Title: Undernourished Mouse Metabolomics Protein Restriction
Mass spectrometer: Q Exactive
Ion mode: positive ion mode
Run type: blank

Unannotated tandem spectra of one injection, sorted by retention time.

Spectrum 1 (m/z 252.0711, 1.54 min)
80.9448/12
88.0170/4
98.9558/13
111.1056/5
116.9663/47
126.9504/8
144.9611/100
160.0261/5
187.0085/33
229.0548/17
233.8134/6

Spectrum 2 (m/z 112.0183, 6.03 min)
70.0651/10
88.0044/11
89.0021/100
97.0099/8
98.0076/31

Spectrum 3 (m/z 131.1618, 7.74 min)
77.9982/12
78.9985/7
86.0959/23
87.0034/63
88.0036/100
88.1114/4
89.1145/9
96.0085/4
97.0089/53
100.0131/2
113.9630/13
115.9632/16
116.9711/4
131.1618/22

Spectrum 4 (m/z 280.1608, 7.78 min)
57.0697/8
93.0300/5
121.0273/8
149.0225/100
150.0257/97
180.1965/5
201.0454/6
202.0497/6
212.8403/6
219.0552/9
220.0583/10

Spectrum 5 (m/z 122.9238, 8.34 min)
105.0694/100

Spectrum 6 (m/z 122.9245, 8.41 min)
64.8959/84
104.0702/100

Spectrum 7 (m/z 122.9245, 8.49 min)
72.0601/44
87.9691/42
105.0699/100

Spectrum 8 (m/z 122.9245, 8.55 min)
56.0496/38
105.0699/100
111.9603/38

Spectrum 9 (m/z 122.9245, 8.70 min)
67.0545/57
95.0856/70
105.0694/100
